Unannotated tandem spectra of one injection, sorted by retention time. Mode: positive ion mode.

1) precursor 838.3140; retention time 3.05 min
+++ > 30 %: 170.092; 201.038; 532.235; 684.710; 803.358; 829.258; 838.315
++ 5–30 %: 168.073; 271.062; 289.073; 304.063; 469.108; 475.146; 510.176; 514.150; 550.181; 629.207; 633.672; 649.732; 745.236; 754.073; 770.869; 778.258; 803.293; 821.175; 829.224; 830.267; 831.381

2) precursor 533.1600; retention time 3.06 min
+++ > 30 %: 375.125; 375.148
++ 5–30 %: 82.034; 116.074; 140.041; 152.066; 184.067; 244.163; 245.094; 283.141; 286.106; 292.174; 294.171; 311.041; 312.113; 316.159; 340.145; 347.091; 371.211; 375.103; 376.137; 389.163; 402.075; 425.110; 516.171; 523.060; 533.153; 533.165

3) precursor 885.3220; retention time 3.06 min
+++ > 30 %: 460.183; 567.150; 579.180; 721.874; 837.756
++ 5–30 %: 163.057; 163.063; 185.067; 253.057; 385.104; 431.028; 473.122; 474.097; 551.202; 567.170; 569.456; 635.275; 636.151; 667.185; 683.930; 695.216; 704.276; 733.184; 765.073; 765.201; 836.285; 858.724; 874.732

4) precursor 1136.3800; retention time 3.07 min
+++ > 30 %: 111.041; 249.075; 251.100; 252.109; 363.119; 412.147; 413.154; 506.327; 613.369; 635.175; 723.223; 763.383; 781.238; 793.343; 797.226; 798.232; 799.275; 826.320; 903.475; 941.278; 975.320; 983.823; 1028.349; 1059.502; 1092.755; 1115.050; 1118.328; 1132.046

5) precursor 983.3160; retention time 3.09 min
+++ > 30 %: 251.103; 983.322
++ 5–30 %: 163.070; 413.165; 415.166; 635.768; 741.253; 792.552; 822.269; 831.751; 864.316; 935.521; 941.267
+ ≤ 5 %: 99.044; 204.060; 229.068; 249.084; 252.106; 253.066; 253.107; 367.223; 486.123; 719.197; 725.880; 733.161; 749.223; 830.665; 855.030

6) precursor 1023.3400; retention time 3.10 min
+++ > 30 %: 249.085; 249.097; 411.137; 555.184; 717.241; 1023.333
++ 5–30 %: 97.030; 141.065; 159.069; 191.082; 251.092; 251.104; 271.094; 307.106; 326.183; 411.158; 412.131; 412.148; 413.143; 413.176; 429.137; 556.191; 573.169; 717.284; 719.266; 840.286; 861.263; 862.274

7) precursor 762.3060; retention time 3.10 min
+++ > 30 %: 762.313
++ 5–30 %: 109.032; 267.103
+ ≤ 5 %: 127.043; 142.054; 161.083; 249.081; 260.082; 267.090; 276.181; 281.111; 295.133; 355.086; 407.710; 416.005; 440.104; 456.233; 457.230; 475.135; 516.244; 538.632; 588.201; 625.792; 664.735; 682.705; 739.139; 745.208; 754.253

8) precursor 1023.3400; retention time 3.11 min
+++ > 30 %: 249.092; 411.140; 412.140; 717.234; 1023.337
++ 5–30 %: 111.048; 127.042; 159.068; 250.096; 251.108; 307.111; 308.095; 413.165; 414.979; 443.158; 444.144; 555.180; 673.706; 675.584; 699.234; 717.266; 718.239; 719.252; 719.278; 861.274; 862.303; 943.258; 970.624

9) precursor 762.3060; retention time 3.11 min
+++ > 30 %: 267.097; 290.097; 304.121; 465.149; 498.186; 525.096; 537.691; 600.206; 607.908; 630.296; 632.197
++ 5–30 %: 145.051; 145.058; 183.062; 183.072; 293.110; 326.071; 353.127; 362.092; 431.050; 487.203; 500.161; 585.195; 645.312; 649.195; 674.275; 687.267; 727.047

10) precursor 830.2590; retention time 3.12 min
+++ > 30 %: 251.102; 830.261
++ 5–30 %: 159.065; 161.076; 173.043; 219.083; 250.111; 251.252; 252.111; 307.105; 331.126; 348.093; 363.149; 363.226; 443.139; 443.251; 454.657; 476.165; 506.338; 543.181; 637.159; 669.234; 699.666; 722.087; 742.069; 760.318; 768.126; 798.223

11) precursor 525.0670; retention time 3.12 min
+++ > 30 %: 132.110; 204.071; 375.053; 410.044; 410.060; 410.081; 411.068; 444.217
++ 5–30 %: 119.048; 124.038; 162.035; 162.077; 241.156; 244.097; 251.089; 256.022; 294.102; 310.131; 315.020; 363.158; 365.035; 393.050; 416.081; 450.064; 488.241; 507.124; 507.198; 516.231

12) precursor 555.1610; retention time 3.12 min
+++ > 30 %: 249.089
++ 5–30 %: 127.044; 148.067; 172.092; 174.029; 225.075; 229.092; 231.080; 250.098; 261.101; 299.094; 310.178; 327.165; 361.107; 375.121; 378.186; 384.229; 385.164; 393.002; 393.238; 400.124; 406.440; 411.139; 425.140; 467.221; 492.147; 531.142; 538.187

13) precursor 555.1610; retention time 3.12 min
+++ > 30 %: 249.087
++ 5–30 %: 97.032; 160.070; 177.010; 189.067; 250.081; 251.106; 251.116; 282.107; 318.203; 375.117; 385.167; 393.009; 393.148; 394.107; 394.132; 468.157; 490.006; 491.142; 491.268; 516.949; 519.199
+ ≤ 5 %: 84.048; 127.039; 214.074; 231.069; 509.145; 538.363

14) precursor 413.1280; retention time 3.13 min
+++ > 30 %: 215.081; 233.094; 251.102
++ 5–30 %: 173.079; 252.111
+ ≤ 5 %: 73.028; 85.032; 104.106; 114.090; 130.068; 159.060; 161.070; 162.080; 173.067; 174.070; 174.082; 184.078; 187.051; 187.089; 188.088; 216.090; 234.099

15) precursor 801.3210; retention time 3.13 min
+++ > 30 %: 801.323
++ 5–30 %: 111.050; 610.154; 622.204; 648.663; 792.248
+ ≤ 5 %: 193.050; 345.171; 430.261; 431.100; 486.178; 495.259; 525.120; 540.127; 593.900; 608.096; 639.245; 677.686; 690.868; 700.889; 738.185; 757.030; 757.195; 760.727; 771.725; 783.301; 783.933; 784.365

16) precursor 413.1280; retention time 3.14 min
+++ > 30 %: 233.091; 251.104
++ 5–30 %: 173.071; 187.091; 215.084; 252.104
+ ≤ 5 %: 85.032; 97.028; 130.168; 161.072; 184.072; 185.069; 187.079; 216.080; 216.089; 234.101; 252.116; 281.161

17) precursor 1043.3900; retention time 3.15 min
+++ > 30 %: 163.061; 173.044; 206.109; 319.127; 403.163; 412.123; 421.109; 431.191; 643.832; 672.113; 684.196; 710.269; 738.290; 810.181; 836.296; 853.287; 863.420; 872.263; 885.309; 887.600; 1009.844; 1014.835; 1027.630; 1033.805; 1034.927

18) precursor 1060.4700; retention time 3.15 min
+++ > 30 %: 1060.460
++ 5–30 %: 117.055; 154.125; 244.160; 420.225; 512.595; 576.699; 578.290; 674.220; 683.195; 739.233; 740.336; 740.367; 755.285; 768.274; 867.197; 932.253; 938.647; 988.312; 993.222; 1016.432; 1042.698; 1047.255

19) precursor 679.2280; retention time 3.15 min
+++ > 30 %: 679.227
++ 5–30 %: 99.052; 118.054; 127.043; 144.048; 149.068; 159.059; 252.063; 252.108; 257.098; 269.116; 318.073; 361.028; 373.103; 373.117; 392.139; 396.229; 397.105; 409.210; 418.196; 463.193; 517.172; 559.731; 568.813; 593.735; 657.318; 662.733; 665.318

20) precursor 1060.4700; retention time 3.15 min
+++ > 30 %: 421.229; 740.360; 947.365; 953.305; 1026.648; 1060.477
++ 5–30 %: 97.026; 260.140; 289.087; 420.201; 449.182; 547.154; 597.196; 629.764; 731.250; 856.687; 905.309; 932.256; 935.637; 944.656; 1029.369; 1030.898; 1042.344; 1044.385; 1051.878; 1051.940; 1052.209; 1057.665

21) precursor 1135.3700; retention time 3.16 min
+++ > 30 %: 249.084; 411.140; 412.157; 635.186; 717.245; 901.773; 982.275; 982.801; 982.834; 1054.839; 1135.361
++ 5–30 %: 127.033; 141.063; 249.099; 250.096; 451.143; 555.205; 571.338; 592.224; 679.061; 718.227; 748.222; 815.329; 901.273; 901.298; 966.943; 983.282; 1054.333

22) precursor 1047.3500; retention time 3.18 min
+++ > 30 %: 163.066; 394.023; 429.135; 508.117; 573.183; 682.232; 706.735; 709.263; 722.257; 742.346; 746.221; 824.277; 857.802; 871.317; 877.802; 893.360; 926.284; 932.750; 941.254; 952.346; 954.887; 990.802; 1017.241; 1041.027

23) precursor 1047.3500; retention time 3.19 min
+++ > 30 %: 1047.355
++ 5–30 %: 127.040; 145.054; 272.060; 329.104; 451.121; 480.174; 566.234; 696.758; 742.199; 747.395; 820.260; 885.381; 906.687; 963.611; 976.729
+ ≤ 5 %: 470.165; 635.181; 682.779; 724.195; 739.267; 764.066; 769.187; 806.234; 814.688; 875.931

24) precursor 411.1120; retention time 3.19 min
+++ > 30 %: 189.067; 231.076; 249.087
++ 5–30 %: 173.069; 176.061; 213.062; 231.087; 232.080; 250.091
+ ≤ 5 %: 61.030; 91.037; 97.027; 97.037; 97.079; 160.054; 160.067; 174.062; 187.052; 190.066; 190.074; 203.076; 231.156; 232.090; 233.090; 248.127; 250.077; 320.079; 395.167

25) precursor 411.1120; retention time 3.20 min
+++ > 30 %: 189.066; 231.076; 249.088
++ 5–30 %: 173.073; 190.070; 250.091
+ ≤ 5 %: 85.028; 145.048; 145.056; 159.056; 160.063; 160.072; 161.069; 161.079; 176.056; 176.066; 187.046; 190.081; 194.125; 201.065; 203.083; 213.070; 219.079; 232.077; 246.116; 248.103; 265.030; 394.082

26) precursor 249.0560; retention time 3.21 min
+++ > 30 %: 176.060; 189.063; 189.072
++ 5–30 %: 93.059; 117.047; 119.069; 120.038; 122.102; 132.047; 132.068; 133.041; 135.050; 147.057; 148.060; 150.057; 159.052; 160.055; 160.067; 161.072; 172.107; 173.103; 176.068; 177.070; 185.070; 186.060; 190.068; 190.084; 240.081

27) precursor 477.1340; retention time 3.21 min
+++ > 30 %: 221.087; 270.103; 287.109; 327.254; 342.181; 373.109; 433.173; 434.167; 434.183
++ 5–30 %: 169.050; 173.092; 194.102; 206.117; 222.079; 249.099; 263.117; 278.068; 279.143; 298.073; 310.969; 315.107; 330.077; 332.118; 337.193; 355.133; 391.165; 400.089; 439.162

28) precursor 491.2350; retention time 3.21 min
+++ > 30 %: 329.206
++ 5–30 %: 120.082; 126.061; 151.037; 155.080; 188.065; 224.091; 239.139; 254.023; 279.106; 315.181; 315.200; 316.175; 325.761; 329.227; 330.208; 330.224; 338.118; 367.117; 372.167; 432.963; 451.122; 473.258
+ ≤ 5 %: 127.036; 151.083; 240.108; 265.055; 428.076

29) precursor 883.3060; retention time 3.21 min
+++ > 30 %: 272.156; 272.163; 303.117; 391.206; 443.038; 482.103; 500.219; 503.197; 537.710; 552.116; 566.171; 575.124; 581.670; 588.203; 592.221; 638.161; 661.200; 677.273; 718.850; 749.416; 785.353; 789.778; 839.174; 839.349; 856.692; 857.763; 862.865; 872.261

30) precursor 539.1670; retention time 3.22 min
+++ > 30 %: 359.122; 377.131
++ 5–30 %: 127.042; 269.087; 269.104; 270.125; 337.156; 360.124; 378.136; 395.167; 521.200; 539.169
+ ≤ 5 %: 127.054; 240.105; 244.156; 289.082; 326.039; 341.115; 396.030; 402.021; 412.048; 427.179; 427.200; 448.252; 455.240; 460.217; 492.827; 493.270

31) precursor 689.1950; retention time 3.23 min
+++ > 30 %: 527.163; 672.092
++ 5–30 %: 139.044; 145.056; 146.074; 215.143; 267.153; 284.080; 318.060; 365.106; 411.078; 430.197; 446.105; 459.978; 460.067; 477.171; 489.086; 505.102; 518.679; 522.140; 528.119; 528.163; 593.218; 601.186; 631.080; 643.237; 645.208; 672.173

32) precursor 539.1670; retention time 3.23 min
+++ > 30 %: 359.124
++ 5–30 %: 133.102; 152.039; 161.078; 269.105; 270.099; 360.124; 377.132; 394.659; 420.053; 441.229; 476.077; 476.091; 521.183
+ ≤ 5 %: 166.054; 216.103; 220.113; 233.029; 243.070; 249.089; 260.082; 269.147; 271.208; 286.285; 325.110; 374.197; 378.208; 467.326

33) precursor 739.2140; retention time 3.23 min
+++ > 30 %: 739.225
++ 5–30 %: 253.082; 272.160; 611.244; 722.366
+ ≤ 5 %: 145.052; 167.078; 183.062; 187.057; 224.130; 233.272; 289.083; 290.087; 327.126; 406.831; 412.139; 417.018; 421.219; 480.104; 547.271; 557.178; 578.108; 578.529; 595.231; 596.021; 716.209; 722.274; 724.590

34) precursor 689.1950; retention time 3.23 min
+++ > 30 %: 689.203
++ 5–30 %: 241.079; 527.163; 528.167
+ ≤ 5 %: 147.058; 161.094; 180.089; 229.063; 297.157; 326.081; 356.096; 372.032; 410.428; 448.121; 453.249; 475.770; 478.168; 491.235; 520.079; 528.138; 545.250; 551.217; 579.147; 596.288; 603.216; 631.751; 645.303; 673.225

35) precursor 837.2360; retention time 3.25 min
+++ > 30 %: 837.238
++ 5–30 %: 159.062; 189.076; 231.085; 249.075; 249.086; 249.105; 337.121; 351.070; 399.193; 632.171; 632.664; 633.175; 651.142; 722.714; 820.304
+ ≤ 5 %: 206.128; 231.070; 250.084; 251.109; 442.526; 519.540; 531.139; 569.169; 663.123; 758.283; 773.938; 822.403

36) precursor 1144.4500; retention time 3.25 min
+++ > 30 %: 1144.433
+ ≤ 5 %: 161.080; 202.899; 209.135; 313.098; 431.213; 765.034; 784.236; 839.797; 855.169; 884.750; 899.450; 901.690; 902.301; 911.326; 967.144; 992.378; 1010.205; 1036.969; 1047.268; 1073.855; 1085.555; 1136.780; 1139.352; 1139.988

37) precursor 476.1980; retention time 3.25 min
+++ > 30 %: 221.079; 221.092
++ 5–30 %: 86.094; 87.100; 113.073; 126.058; 144.063; 146.045; 181.105; 209.129; 239.055; 239.143; 246.123; 249.972; 280.159; 280.980; 295.128; 354.139; 356.154; 371.184; 383.132; 387.231; 391.203; 416.255; 418.155; 476.200
+ ≤ 5 %: 155.073; 180.039

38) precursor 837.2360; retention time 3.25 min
+++ > 30 %: 249.091; 837.247
++ 5–30 %: 206.110; 244.095; 245.105; 250.089; 271.087; 283.065; 350.112; 468.660; 479.114; 525.129; 531.122; 532.246; 561.708; 569.656; 573.804; 611.142; 632.169; 644.487; 684.172; 684.194; 684.214; 684.705; 695.004; 747.711; 755.963; 831.219

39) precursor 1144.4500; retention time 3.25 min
+++ > 30 %: 1144.437
++ 5–30 %: 1001.962
+ ≤ 5 %: 145.048; 479.169; 504.124; 532.241; 587.162; 587.249; 603.171; 641.967; 695.174; 709.171; 731.611; 733.242; 764.331; 836.212; 858.105; 888.669; 904.213; 951.255; 998.779; 1035.275; 1046.055; 1057.280; 1064.114; 1083.029; 1138.401; 1140.859

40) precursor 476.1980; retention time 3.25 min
+++ > 30 %: 221.079
++ 5–30 %: 174.053; 209.096; 221.094; 247.082; 290.219; 299.153; 314.176; 317.083; 346.151; 412.116; 417.160; 457.235; 459.127
+ ≤ 5 %: 124.117; 144.069; 203.142; 221.055; 245.019; 268.765; 274.053; 275.093; 332.198; 338.064; 358.220; 413.068; 458.266; 467.684

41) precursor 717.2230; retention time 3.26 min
+++ > 30 %: 249.087
++ 5–30 %: 250.090; 411.138; 555.187
+ ≤ 5 %: 127.039; 127.047; 145.047; 145.058; 189.069; 219.086; 231.077; 231.089; 241.069; 251.104; 289.112; 411.180; 412.145; 439.136; 537.180; 555.218; 603.207; 717.232

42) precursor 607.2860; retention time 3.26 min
+++ > 30 %: 427.241; 445.254
++ 5–30 %: 144.061; 162.067; 204.090; 216.085; 263.011; 304.192; 314.173; 328.193; 345.180; 356.007; 356.190; 392.226; 400.202; 434.914; 446.244; 446.258; 446.273; 449.386; 470.242; 532.942; 571.174; 572.273; 580.650; 589.296; 590.249; 598.226

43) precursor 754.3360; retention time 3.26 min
+++ > 30 %: 111.046; 187.066; 244.153; 578.278; 754.327
++ 5–30 %: 108.044; 115.087; 127.035; 227.051; 234.082; 245.170; 249.094; 269.158; 271.080; 285.188; 338.158; 340.136; 383.134; 419.095; 431.204; 467.181; 485.095; 597.153; 639.276; 641.751; 650.248; 664.852; 692.625

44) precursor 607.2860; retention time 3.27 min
+++ > 30 %: 445.260
++ 5–30 %: 173.133; 180.067; 198.073; 209.082; 253.036; 265.152; 275.083; 280.000; 284.186; 291.021; 303.179; 317.088; 323.021; 423.257; 427.250; 431.167; 445.156; 446.264; 476.275; 492.083; 500.694; 528.135; 532.115; 563.359; 572.251; 589.309; 590.294

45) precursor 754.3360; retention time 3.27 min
+++ > 30 %: 754.347
++ 5–30 %: 119.075; 229.119; 244.148; 319.117; 340.091; 344.133; 441.187; 737.319; 738.232
+ ≤ 5 %: 203.063; 240.090; 270.114; 293.060; 320.151; 338.413; 384.204; 413.111; 421.244; 449.167; 462.879; 514.146; 565.269; 575.268; 625.019; 679.668; 738.350; 741.387

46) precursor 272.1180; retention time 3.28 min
+++ > 30 %: 254.139
++ 5–30 %: 109.067; 133.061; 150.091; 255.141
+ ≤ 5 %: 82.063; 93.064; 93.074; 98.056; 99.061; 105.072; 106.076; 110.102; 115.060; 117.076; 118.067; 122.095; 135.080; 147.068; 147.082; 153.099; 173.092; 184.039; 188.104; 197.134; 240.174; 255.158; 255.183

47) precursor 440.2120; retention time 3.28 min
+++ > 30 %: 376.217; 422.237
++ 5–30 %: 101.064; 110.072; 125.100; 151.039; 158.081; 196.102; 218.096; 246.175; 254.067; 266.179; 278.134; 279.173; 280.144; 290.169; 305.003; 326.125; 343.199; 358.027; 358.222; 368.145; 376.237; 383.074; 387.218; 394.225; 395.153; 405.105

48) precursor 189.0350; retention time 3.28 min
+++ > 30 %: 160.063
++ 5–30 %: 90.035; 104.046; 116.048; 118.061; 120.082; 131.057; 131.066; 132.061; 132.068; 133.079; 144.054; 160.102; 161.067; 161.075
+ ≤ 5 %: 81.036; 117.043; 117.049; 131.108; 134.062; 134.096; 145.051; 148.074; 148.109; 149.104; 159.058; 173.058; 175.074

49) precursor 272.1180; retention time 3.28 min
+++ > 30 %: 254.138; 254.148
++ 5–30 %: 84.046; 105.065; 107.084; 119.086; 133.061; 135.076; 136.067; 145.012; 146.958; 173.132; 175.037; 185.120; 210.152; 226.100; 255.137; 255.148
+ ≤ 5 %: 93.059; 135.082; 136.040; 140.111; 148.057; 170.085; 176.112; 212.064; 219.154; 254.180

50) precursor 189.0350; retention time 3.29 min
+++ > 30 %: 160.063
++ 5–30 %: 91.061; 104.055; 116.045; 123.047; 131.060; 131.066; 131.075; 132.063; 132.071; 144.040; 147.060; 148.065; 160.072; 161.064; 161.077; 174.088
+ ≤ 5 %: 78.982; 93.060; 117.065; 117.073; 118.047; 119.087; 146.082; 148.076; 159.100; 160.112; 172.041

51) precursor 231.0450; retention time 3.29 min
+++ > 30 %: 157.075; 185.071; 202.073; 213.065
++ 5–30 %: 80.048; 80.054; 81.039; 117.043; 117.055; 130.062; 143.059; 144.065; 144.075; 145.076; 156.066; 160.058; 161.043; 171.057; 172.065; 173.069; 184.060; 184.069; 186.066; 186.074; 201.067; 202.086; 203.080; 214.071

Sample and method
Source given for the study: cover crops
Study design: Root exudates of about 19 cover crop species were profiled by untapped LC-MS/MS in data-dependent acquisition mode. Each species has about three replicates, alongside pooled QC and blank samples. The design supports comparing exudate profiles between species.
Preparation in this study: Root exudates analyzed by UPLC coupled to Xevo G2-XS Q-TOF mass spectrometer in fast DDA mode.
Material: root exudate
Project: CoverCrop RootExudates LCMS/MS DDA
